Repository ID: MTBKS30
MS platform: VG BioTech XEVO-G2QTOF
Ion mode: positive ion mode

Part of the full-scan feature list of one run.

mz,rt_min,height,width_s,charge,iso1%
311.225,7.09,2.0e2,6,-,-
239.202,7.09,1.8e2,2,-,-
525.227,7.10,5.0e2,5,-,-
972.555,7.10,3.3e2,6,-,-
423.295,7.10,2.7e2,3,-,-
169.976,7.10,1.7e2,6,-,-
149.136,7.10,1.5e2,4,-,-
514.320,7.11,5.1e2,6,-,-
425.315,7.11,1.3e2,5,-,-
488.272,7.12,3.8e2,3,-,-
327.198,7.12,2.3e2,2,-,-
972.534,7.12,2.1e2,10,-,-
140.995,7.12,1.8e2,12,-,-
113.060,7.12,1.7e2,4,-,-
523.199,7.12,1.6e2,6,-,-
203.179,7.13,5.8e2,13,-,-
311.202,7.13,5.1e2,5,-,-
449.234,7.13,3.5e2,7,-,-
90.506,7.13,2.5e2,16,-,-
447.212,7.13,2.0e2,9,-,-
527.229,7.13,1.8e2,3,-,-
993.488,7.13,1.5e2,9,1,80
185.152,7.13,1.5e2,13,-,-
130.048,7.13,1.5e2,14,-,-
183.137,7.13,1.5e2,11,-,-
158.961,7.14,5.2e2,22,-,-
530.316,7.14,4.7e2,7,-,-
523.215,7.14,3.6e2,5,-,-
531.302,7.14,1.3e2,7,-,-
502.274,7.15,2.7e2,7,-,-
130.963,7.15,1.9e2,9,-,-
163.041,7.15,1.7e2,16,-,-
171.102,7.18,6.3e2,5,-,-
973.538,7.18,3.0e2,5,-,-
284.610,7.18,1.9e2,8,-,-
170.089,7.18,1.9e2,9,-,-
186.952,7.18,1.7e2,9,-,-
978.586,7.18,1.7e2,5,-,-
419.257,7.20,3.9e2,8,1,39
974.544,7.20,3.4e2,6,-,-
285.612,7.20,2.0e2,5,-,-
530.300,7.20,1.8e2,7,-,-
130.006,7.20,1.7e2,13,-,-
182.960,7.20,1.5e2,8,-,-
154.992,7.21,1.9e2,4,-,-
263.145,7.23,4.4e2,8,-,-
977.499,7.23,2.2e2,7,-,-
153.125,7.23,1.6e2,11,-,-
405.237,7.23,1.3e2,9,-,-
977.463,7.25,6.6e2,6,-,-
254.087,7.25,6.0e2,6,-,-
512.300,7.25,5.2e2,8,1,28
295.206,7.25,4.6e2,11,-,-
281.159,7.25,4.5e2,11,-,-
491.238,7.25,2.2e2,9,-,-
269.187,7.25,2.2e2,8,-,-
282.103,7.25,1.9e2,6,-,-
484.240,7.25,1.5e2,8,-,-
510.210,7.25,1.5e2,7,-,-
501.290,7.25,1.4e2,6,-,-
438.277,7.27,2.9e2,7,-,-
972.515,7.27,2.0e2,14,-,-
606.332,7.27,1.7e2,6,-,-
110.017,7.31,2.1e2,6,-,-
190.958,7.31,1.8e2,10,-,-
158.001,7.32,2.8e2,14,-,-
199.168,7.32,2.7e2,12,-,-
131.534,7.32,2.1e2,2,-,-
186.982,7.32,1.9e2,16,-,-
487.270,7.33,3.1e2,10,-,-
112.520,7.33,1.7e2,7,-,-
470.277,7.33,1.7e2,6,-,-
113.014,7.34,1.4e2,16,-,-
415.216,7.35,1.8e2,7,-,-
147.933,7.35,1.4e2,17,-,-
140.995,7.35,1.4e2,9,-,-
110.021,7.36,1.9e2,14,-,-
149.930,7.36,1.8e2,9,-,-
195.991,7.36,1.6e2,20,-,-
143.070,7.38,5.7e2,6,-,-
305.128,7.38,3.8e2,7,-,-
155.084,7.38,2.0e2,6,-,-
419.272,7.38,1.5e2,8,-,-
959.567,7.40,5.2e2,6,-,-
266.161,7.40,4.3e2,6,-,-
532.324,7.40,3.0e2,7,-,-
135.082,7.40,1.6e2,9,-,-
525.222,7.40,1.6e2,16,-,-
488.296,7.45,5.7e2,5,-,-
509.238,7.45,2.6e2,7,-,-
217.192,7.45,2.3e2,10,-,-
536.240,7.45,1.3e2,8,-,-
235.207,7.46,4.2e2,6,-,-
178.057,7.46,2.1e2,3,-,-
295.222,7.46,2.0e2,5,-,-
327.196,7.46,1.9e2,6,-,-
417.255,7.46,1.4e2,7,-,-
177.055,7.47,8.1e2,3,-,-
488.311,7.47,3.7e2,2,-,-
958.562,7.47,1.7e2,5,-,-
436.247,7.48,3.6e2,2,-,-
516.340,7.48,3.5e2,2,-,-
235.172,7.48,1.8e2,2,-,-
519.226,7.48,1.5e2,4,-,-
516.325,7.48,3.2e2,1,-,-
139.988,7.48,2.9e2,4,-,-
471.260,7.48,1.9e2,2,-,-
149.132,7.48,1.6e2,9,-,-
188.962,7.48,1.4e2,11,-,-
519.246,7.49,2.7e2,9,-,-
112.520,7.49,2.3e2,1,-,-
583.217,7.49,1.7e2,2,-,-
537.244,7.49,2.7e2,2,-,-
295.206,7.49,1.9e2,2,-,-
153.125,7.49,1.5e2,2,-,-
184.986,7.50,3.8e2,4,-,-
455.279,7.50,1.8e2,2,-,-
169.983,7.50,2.2e2,2,-,-
451.260,7.50,2.2e2,2,-,-
161.135,7.50,1.6e2,1,-,-
223.990,7.50,2.1e2,20,-,-
156.994,7.50,2.0e2,1,-,-
233.185,7.50,1.6e2,1,-,-
538.265,7.50,1.3e2,2,-,-
325.238,7.51,3.8e2,3,-,-
90.504,7.51,3.1e2,2,-,-
139.984,7.51,2.7e2,1,-,-
283.168,7.51,2.6e2,8,-,-
514.336,7.51,1.9e2,2,-,-
141.984,7.51,1.7e2,11,-,-
230.249,7.51,1.4e2,2,-,-
91.502,7.51,2.0e2,3,-,-
469.277,7.51,1.8e2,4,-,-
217.158,7.51,1.4e2,2,-,-
433.232,7.51,1.3e2,2,-,-
527.240,7.51,1.3e2,2,-,-
311.203,7.52,4.0e2,2,-,-
387.178,7.52,2.0e2,4,-,-
488.305,7.53,4.8e2,2,-,-
190.959,7.53,1.8e2,5,-,-
525.228,7.53,1.6e2,2,1,35
147.931,7.53,2.0e2,4,-,-
130.050,7.53,1.7e2,7,-,-
471.272,7.54,7.5e2,5,1,29
509.226,7.54,3.8e2,3,-,-
516.327,7.54,1.9e2,2,-,-
147.117,7.54,1.8e2,6,-,-
182.986,7.54,1.4e2,4,-,-
295.225,7.54,2.6e2,8,-,-
139.991,7.54,2.1e2,4,-,-
504.278,7.54,1.8e2,5,-,-
186.979,7.54,1.7e2,5,-,-
188.954,7.54,1.5e2,5,-,-
111.521,7.55,3.1e2,11,-,-
509.240,7.55,2.9e2,4,-,-
533.312,7.55,1.5e2,5,-,-
487.266,7.55,1.5e2,4,-,-
121.067,7.55,1.5e2,4,-,-
470.276,7.55,1.3e2,2,-,-
417.243,7.56,2.5e2,5,-,-
269.211,7.56,2.0e2,5,-,-
489.304,7.56,1.8e2,4,-,-
186.957,7.56,1.8e2,6,-,-
504.297,7.56,1.6e2,7,-,-
327.630,7.56,1.6e2,5,-,-
123.077,7.56,1.6e2,4,-,-
316.285,7.56,8.9e2,4,-,-
110.020,7.56,2.9e2,8,-,-
158.004,7.56,2.4e2,14,-,-
293.185,7.56,2.0e2,5,-,-
328.127,7.56,1.3e2,3,-,-
532.316,7.59,6.3e2,4,-,-
113.017,7.59,2.8e2,4,-,-
531.305,7.59,2.0e2,3,-,-
131.534,7.59,1.8e2,5,-,-
190.955,7.59,1.7e2,3,-,-
449.234,7.59,1.5e2,4,-,-
171.148,7.59,1.4e2,4,-,-
267.172,7.59,5.6e2,5,-,-
451.247,7.59,4.0e2,5,1,20
327.128,7.59,3.3e2,4,-,-
265.163,7.59,2.6e2,3,-,-
516.255,7.59,2.3e2,3,-,-
499.231,7.59,2.2e2,3,-,-
140.995,7.59,1.8e2,5,-,-
169.982,7.59,1.7e2,3,-,-
149.933,7.59,1.4e2,4,-,-
469.260,7.60,6.5e2,3,-,-
553.238,7.60,3.5e2,6,1,23
485.254,7.60,2.8e2,4,-,-
515.284,7.60,2.4e2,3,-,-
149.929,7.60,2.2e2,7,-,-
437.270,7.60,3.5e2,4,-,-
717.384,7.60,2.6e2,5,1,36
130.966,7.60,1.6e2,4,-,-
560.343,7.60,1.6e2,4,-,-
195.992,7.60,1.3e2,11,-,-
153.128,7.61,2.4e2,6,-,-
525.226,7.61,1.8e2,5,-,-
156.989,7.61,1.5e2,2,-,-
491.298,7.61,1.4e2,4,-,-
307.117,7.61,1.3e2,3,-,-
295.209,7.62,3.2e2,2,-,-
491.307,7.62,2.0e2,4,-,-
169.977,7.62,2.3e2,3,-,-
467.229,7.62,1.6e2,2,-,-
480.263,7.62,1.4e2,2,-,-
158.002,7.63,3.0e2,6,-,-
169.974,7.63,2.2e2,2,-,-
223.988,7.63,2.1e2,8,-,-
171.139,7.63,1.8e2,5,-,-
187.111,7.63,1.5e2,4,-,-
251.198,7.64,1.9e2,2,-,-
533.320,7.64,1.8e2,7,-,-
209.059,7.64,5.0e2,4,-,-
251.137,7.64,1.5e2,1,-,-
147.930,7.64,1.4e2,5,-,-
295.200,7.64,1.4e2,2,-,-
167.143,7.64,1.3e2,7,-,-
186.955,7.65,1.8e2,4,-,-
209.062,7.65,4.6e2,2,-,-
509.240,7.65,3.6e2,2,-,-
516.331,7.66,4.4e2,4,-,-
242.289,7.66,2.0e2,3,-,-
163.039,7.66,2.3e2,4,-,-
451.241,7.66,2.1e2,4,-,-
197.153,7.66,2.0e2,5,-,-
467.235,7.66,1.4e2,2,-,-
488.297,7.67,8.8e2,3,1,35
417.247,7.67,3.7e2,2,-,-
452.246,7.67,1.4e2,2,-,-
242.280,7.67,1.3e2,5,-,-
153.124,7.67,1.3e2,3,-,-
469.252,7.68,4.1e2,2,-,-
293.206,7.68,2.0e2,2,-,-
281.247,7.68,1.4e2,2,-,-
251.141,7.69,2.0e2,2,-,-
507.209,7.69,1.9e2,6,-,-
161.133,7.69,1.8e2,5,-,-
431.224,7.69,1.8e2,2,-,-
156.989,7.69,1.7e2,16,-,-
251.199,7.69,1.3e2,2,-,-
311.201,7.70,3.4e2,4,-,-
138.055,7.70,1.3e2,4,-,-
417.237,7.70,2.2e2,3,-,-
90.506,7.71,3.2e2,2,-,-
149.929,7.71,1.3e2,3,-,-
511.198,7.71,2.6e2,2,-,-
199.168,7.71,1.8e2,4,-,-
470.253,7.71,1.8e2,2,-,-
491.305,7.71,1.3e2,3,-,-
486.281,7.71,3.3e2,2,-,-
514.317,7.71,3.0e2,6,-,-
293.188,7.71,2.0e2,9,-,-
121.064,7.71,1.6e2,3,-,-
186.977,7.71,1.5e2,5,-,-
172.170,7.72,7.4e2,4,-,-
453.268,7.72,4.9e2,2,-,-
130.048,7.72,2.1e2,3,-,-
169.982,7.72,1.4e2,4,-,-
487.276,7.72,1.3e2,3,-,-
112.521,7.72,3.0e2,4,-,-
283.168,7.72,2.4e2,3,-,-
293.202,7.72,2.0e2,4,-,-
128.950,7.72,1.9e2,4,-,-
311.222,7.72,1.5e2,4,-,-
171.995,7.72,1.4e2,5,-,-
269.213,7.72,1.4e2,5,-,-
511.189,7.75,2.3e2,3,-,-
190.956,7.75,2.1e2,5,-,-
111.518,7.75,1.5e2,4,-,-
113.017,7.75,2.2e2,5,-,-
465.323,7.76,2.0e2,2,-,-
267.174,7.76,5.9e2,8,-,-
470.263,7.76,2.5e2,11,-,-
147.930,7.76,1.8e2,2,-,-
417.244,7.76,1.4e2,3,-,-
143.957,7.77,1.3e2,4,-,-
471.269,7.78,3.1e2,5,-,-
528.383,7.78,1.6e2,4,-,-
487.269,7.78,1.5e2,4,-,-
163.044,7.78,1.4e2,4,-,-
186.958,7.79,1.5e2,5,-,-
415.220,7.79,3.6e2,4,1,39
265.159,7.79,2.9e2,11,-,-
525.234,7.79,2.7e2,2,-,-
525.215,7.79,2.0e2,3,-,-
141.979,7.79,1.4e2,5,-,-
527.232,7.80,2.0e2,3,-,-
295.206,7.80,1.9e2,5,-,-
138.052,7.80,1.3e2,3,-,-
532.336,7.81,2.6e2,9,-,-
295.200,7.81,2.4e2,3,-,-
213.182,7.81,2.3e2,5,-,-
269.210,7.81,2.0e2,5,-,-
223.987,7.82,1.5e2,3,-,-
149.928,7.83,2.2e2,2,-,-
141.984,7.83,1.9e2,6,-,-
125.098,7.83,1.8e2,5,-,-
188.961,7.84,1.4e2,2,-,-
188.957,7.84,2.4e2,2,-,-
251.201,7.85,2.4e2,2,-,-
90.509,7.85,2.9e2,4,-,-
147.930,7.85,1.9e2,4,-,-
128.949,7.85,1.8e2,2,-,-
135.082,7.85,1.6e2,4,-,-
275.197,7.85,1.3e2,3,-,-
113.015,7.86,2.4e2,6,-,-
163.148,7.86,2.4e2,3,-,-
181.157,7.86,1.5e2,3,-,-
318.301,7.87,5.1e2,4,-,-
158.003,7.87,2.6e2,12,-,-
135.078,7.87,1.6e2,3,-,-
188.951,7.87,1.5e2,3,-,-
121.066,7.87,1.4e2,2,-,-
293.212,7.87,2.0e2,5,-,-
281.244,7.87,2.0e2,6,-,-
186.976,7.87,1.5e2,3,-,-
121.101,7.87,1.4e2,4,-,-
195.994,7.87,1.3e2,6,-,-
407.302,7.87,1.9e2,3,-,-
514.317,7.87,1.9e2,6,-,-
169.978,7.87,1.9e2,3,-,-
155.104,7.87,1.6e2,3,-,-
110.021,7.90,2.6e2,3,-,-
130.007,7.90,2.5e2,4,-,-
149.132,7.90,2.4e2,4,-,-
407.292,7.90,2.2e2,4,-,-
251.138,7.90,1.8e2,3,-,-
297.241,7.90,1.5e2,2,-,-
532.320,7.90,2.0e2,4,-,-
91.505,7.90,1.6e2,5,-,-
295.223,7.90,1.3e2,2,-,-
449.113,7.91,1.9e2,4,-,-
532.329,7.91,1.9e2,4,-,-
185.157,7.91,1.8e2,2,-,-
283.613,7.91,1.5e2,2,-,-
223.988,7.91,1.4e2,6,-,-
158.986,7.91,1.3e2,5,-,-
279.235,7.91,1.3e2,3,-,-
147.935,7.91,1.9e2,5,-,-
434.239,7.92,2.4e2,3,-,-
91.503,7.92,2.2e2,10,-,-
504.296,7.92,1.9e2,1,-,-
156.992,7.92,1.9e2,6,-,-
567.224,7.92,1.3e2,4,-,-
415.225,7.92,4.0e2,5,-,-
186.979,7.92,2.6e2,8,-,-
190.954,7.92,1.5e2,6,-,-
251.200,7.93,1.7e2,3,-,-
213.184,7.93,1.7e2,2,-,-
158.002,7.94,2.8e2,7,-,-
958.570,7.96,8.2e2,4,-,-
499.237,7.96,7.4e2,7,2,61
987.597,7.96,5.7e2,4,1,33
265.160,7.96,3.3e2,7,-,-
399.231,7.96,3.3e2,4,-,-
249.170,7.96,3.0e2,5,-,-
555.346,7.96,2.7e2,7,-,-
327.195,7.96,2.5e2,8,-,-
297.622,7.96,2.3e2,7,-,-
982.509,7.96,1.9e2,4,-,-
541.330,7.96,1.7e2,7,-,-
487.279,7.96,1.4e2,5,-,-
494.263,7.96,1.3e2,7,-,-
923.531,7.98,4.6e2,4,-,-
959.559,7.98,4.3e2,7,-,-
500.231,7.98,3.6e2,4,-,-
297.120,7.98,3.6e2,4,-,-
258.634,7.98,2.8e2,6,-,-
155.085,7.98,2.5e2,7,-,-
157.101,7.98,2.4e2,7,-,-
151.074,7.98,1.7e2,4,-,-
470.259,7.98,1.5e2,5,-,-
130.968,7.98,1.3e2,9,-,-
503.320,7.98,1.3e2,6,-,-
608.361,8.00,1.4e2,8,-,-
515.325,8.00,1.3e2,7,-,-
437.264,8.04,7.5e2,7,1,29
514.315,8.04,2.6e2,7,-,-
469.260,8.04,2.6e2,5,-,-
493.239,8.04,2.0e2,6,-,-
472.310,8.04,4.1e2,2,-,-
113.017,8.05,2.6e2,5,-,-
472.299,8.05,2.2e2,3,-,-
149.928,8.05,2.2e2,5,-,-
110.019,8.05,1.6e2,4,-,-
163.038,8.06,2.6e2,8,-,-
251.199,8.06,1.9e2,2,-,-
493.231,8.07,1.9e2,2,-,-
265.160,8.07,1.3e2,2,-,-
184.985,8.07,6.5e2,8,-,-
90.506,8.07,4.2e2,7,-,-
111.523,8.07,2.6e2,1,-,-
195.993,8.07,1.8e2,2,-,-
1104.353,8.07,1.4e2,2,-,-
182.961,8.08,1.8e2,3,-,-
147.929,8.08,1.4e2,8,-,-
223.988,8.08,2.3e2,2,-,-
435.246,8.09,3.4e2,2,-,-
